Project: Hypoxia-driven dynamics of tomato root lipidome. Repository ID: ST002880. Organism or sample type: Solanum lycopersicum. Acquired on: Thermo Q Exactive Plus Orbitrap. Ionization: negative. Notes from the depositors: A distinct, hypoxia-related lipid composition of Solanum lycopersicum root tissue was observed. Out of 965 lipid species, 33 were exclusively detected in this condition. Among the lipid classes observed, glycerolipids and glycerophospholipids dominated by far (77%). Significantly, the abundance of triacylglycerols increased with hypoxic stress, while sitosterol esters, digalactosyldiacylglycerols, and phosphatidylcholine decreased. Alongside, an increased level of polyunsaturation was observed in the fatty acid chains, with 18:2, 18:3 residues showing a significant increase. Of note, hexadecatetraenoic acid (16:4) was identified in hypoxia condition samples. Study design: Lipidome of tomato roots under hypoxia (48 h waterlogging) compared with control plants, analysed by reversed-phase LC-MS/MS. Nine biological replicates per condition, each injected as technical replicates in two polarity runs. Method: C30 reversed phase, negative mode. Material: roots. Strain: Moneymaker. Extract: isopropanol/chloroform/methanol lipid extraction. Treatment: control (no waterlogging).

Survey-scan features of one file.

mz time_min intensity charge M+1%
183.8971 3.73 5.6e4 - -
301.9041 3.76 1.4e5 - -
130.9278 3.79 3.8e5 - -
131.9144 3.81 3.4e5 - -
118.9314 3.81 1.2e5 - -
148.9380 3.84 1.2e5 - -
119.9307 3.84 1.0e5 - -
245.8487 3.89 6.1e4 - -
115.9244 3.94 1.6e5 - -
289.8466 3.94 9.3e4 - -
358.8262 3.94 8.3e4 1 27
403.8238 3.94 7.1e4 - -
537.3281 3.97 1.2e5 1 27
115.9151 3.99 1.9e5 - -
339.2331 4.01 1.0e5 - -
111.0075 4.03 6.3e4 - -
101.9400 4.11 3.2e5 - -
144.9165 4.11 1.5e5 - -
115.9606 4.11 1.4e5 - -
112.9801 4.11 8.3e4 - -
115.9155 4.14 2.0e5 - -
115.8796 4.16 1.0e5 - -
115.9405 4.16 6.3e4 - -
120.9213 4.16 5.6e4 - -
158.9820 4.16 5.2e4 - -
201.0763 4.16 5.0e4 - -
116.8868 4.16 5.0e4 - -
201.8487 4.19 1.1e5 - -
143.9357 4.19 7.6e4 - -
404.3019 4.23 1.9e5 1 28
113.0232 4.23 1.4e5 - -
115.9595 4.23 1.3e5 1 14
835.4340 4.23 1.1e5 1 47
538.3152 4.23 6.5e4 - -
300.7844 4.23 6.1e4 - -
134.9206 4.28 2.5e5 - -
115.9152 4.28 1.8e5 - -
422.1406 4.31 2.4e5 1 30
115.8783 4.31 1.4e5 - -
377.1428 4.31 1.3e5 - -
536.1175 4.31 6.2e4 - -
130.9277 4.35 4.3e5 - -
193.9309 4.35 7.1e4 - -
112.9449 4.35 5.9e4 - -
115.9261 4.35 5.5e4 - -
271.2281 4.38 2.1e5 1 18
144.9168 4.40 1.2e5 - -
100.9287 4.45 5.3e4 - -
115.9155 4.46 1.7e5 - -
112.9976 4.46 6.2e4 - -
119.9238 4.49 1.3e5 - -
517.8007 4.51 5.2e4 - -
100.9245 4.52 5.5e5 - -
144.8662 4.52 7.2e4 - -
131.9144 4.54 3.3e5 - -
116.9693 4.54 6.0e4 - -
144.9798 4.56 8.0e4 - -
134.9206 4.59 2.2e5 - -
737.3971 4.61 1.5e5 1 35
116.8866 4.61 5.9e4 - -
471.3805 4.61 5.2e4 - -
372.1247 4.64 1.5e5 - -
115.8792 4.64 1.3e5 - -
327.1271 4.66 1.1e5 - -
430.3175 4.66 1.0e5 1 32
112.9807 4.66 7.0e4 - -
551.3438 4.71 5.4e4 - -
100.9245 4.74 5.1e5 - -
119.9237 4.74 1.7e5 - -
491.7842 4.74 5.8e4 - -
372.8864 4.74 5.5e4 - -
115.9152 4.80 1.9e5 - -
194.0352 4.82 1.5e5 - -
144.9166 4.82 1.2e5 - -
130.9278 4.84 3.6e5 - -
112.9802 4.84 8.7e4 - -
218.8489 4.84 8.3e4 - -
569.3658 4.84 5.2e4 - -
100.9285 4.84 4.9e4 - -
244.8486 4.87 2.5e5 - -
119.9237 4.87 1.6e5 - -
112.9978 4.87 6.8e4 - -
849.4489 4.87 6.4e4 - -
568.3623 4.91 1.5e5 - -
335.9123 4.99 1.6e5 - -
228.8535 4.99 1.4e5 - -
115.9591 4.99 9.2e4 - -
115.8782 5.01 1.4e5 - -
163.9209 5.01 8.0e4 - -
112.9805 5.05 7.3e4 - -
183.8553 5.05 7.2e4 - -
480.3098 5.10 2.2e5 1 22
371.8859 5.10 1.8e5 - -
228.9055 5.12 1.1e5 - -
285.2437 5.16 5.4e4 - -
144.9796 5.18 9.2e4 - -
115.9151 5.20 2.1e5 - -
144.9168 5.20 1.3e5 - -
158.9668 5.20 9.5e4 - -
112.9802 5.20 9.4e4 - -
116.9683 5.20 7.4e4 - -
134.9206 5.22 2.6e5 - -
176.9124 5.22 6.6e4 - -
121.0281 5.24 2.1e5 - -
115.9405 5.24 8.0e4 - -
116.8867 5.24 7.0e4 - -
100.9245 5.27 5.7e5 - -
112.9446 5.27 1.1e5 - -
158.9082 5.27 9.7e4 - -
144.8646 5.27 9.2e4 - -
118.9314 5.29 1.4e5 - -
115.9610 5.29 1.3e5 - -
132.9271 5.29 5.4e4 - -
100.9287 5.29 5.3e4 - -
128.9273 5.31 1.7e5 - -
112.9803 5.31 1.1e5 - -
103.9299 5.31 6.1e4 - -
226.9781 5.34 3.1e5 - -
425.1587 5.34 2.8e5 1 15
158.9674 5.34 1.4e5 - -
779.4076 5.34 1.4e5 1 37
408.1614 5.34 7.1e4 - -
248.9602 5.34 5.5e4 - -
113.0233 5.37 1.3e5 - -
294.1795 5.39 6.0e4 - -
277.8993 5.42 5.9e4 - -
280.8984 5.42 5.0e4 - -
158.9801 5.44 1.1e5 - -
158.9812 5.46 1.4e5 - -
115.9599 5.49 1.6e5 - -
157.9834 5.49 5.7e4 - -
158.9691 5.52 1.7e5 - -
158.9678 5.52 1.6e5 - -
112.9809 5.52 1.5e5 - -
112.9803 5.52 1.3e5 - -
375.2755 5.52 1.2e5 1 19
159.0398 5.52 1.1e5 - -
349.2420 5.52 1.1e5 - -
144.9174 5.52 9.5e4 - -
383.2593 5.52 9.0e4 - -
132.8990 5.52 7.5e4 - -
428.1872 5.52 6.2e4 - -
112.9897 5.52 5.7e4 - -
339.2330 5.54 3.7e5 1 26
279.2331 5.54 2.8e5 1 20
538.1333 5.54 1.5e5 1 49
422.1618 5.54 6.0e4 - -
498.9705 5.54 5.8e4 - -
158.9821 5.57 1.3e5 - -
158.9100 5.57 1.0e5 - -
325.2386 5.57 9.4e4 - -
112.9453 5.57 8.5e4 - -
115.8778 5.61 1.1e5 - -
117.9239 5.64 3.0e5 - -
115.9611 5.64 1.4e5 - -
193.9311 5.64 7.7e4 - -
144.8665 5.64 7.2e4 - -
144.9796 5.67 8.8e4 - -
313.2387 5.69 1.1e5 - -
341.1426 5.69 5.6e4 - -
144.9299 5.69 5.0e4 - -
490.7861 5.71 8.0e4 - -
113.0243 5.71 6.6e4 - -
386.1403 5.74 8.1e4 - -
112.9977 5.74 5.4e4 - -
130.9278 5.76 4.7e5 - -
115.8789 5.76 1.4e5 - -
116.8855 5.76 7.5e4 - -
115.9150 5.79 2.0e5 - -
265.1444 5.79 1.9e5 1 21
116.9237 5.79 1.2e5 - -
408.3349 5.79 9.4e4 - -
134.9206 5.82 2.3e5 - -
144.9166 5.82 1.3e5 - -
341.2700 5.84 6.9e4 - -
148.9380 5.86 1.7e5 - -
150.0009 5.88 1.0e5 - -
116.9693 5.88 6.0e4 - -
112.9977 5.88 5.0e4 - -
163.8964 5.91 5.5e4 - -
289.8467 5.93 6.3e4 - -
299.2593 5.96 5.4e4 - -
300.7765 5.96 5.2e4 - -
132.9272 5.96 5.0e4 - -
112.9978 6.03 5.0e4 - -
218.8489 6.07 6.2e4 - -
158.9806 6.07 5.0e4 - -
418.8764 6.10 3.3e5 1 39
335.9123 6.10 1.3e5 1 33
144.9167 6.10 1.1e5 - -
665.3582 6.10 8.9e4 1 46
100.9286 6.10 5.5e4 - -
301.9041 6.17 1.3e5 - -
144.9794 6.17 8.4e4 - -
245.8487 6.17 6.6e4 - -
234.8197 6.17 5.6e4 - -
577.3750 6.17 5.1e4 - -
552.3310 6.22 1.1e5 1 34
130.9278 6.29 4.1e5 - -
115.8793 6.31 1.4e5 - -
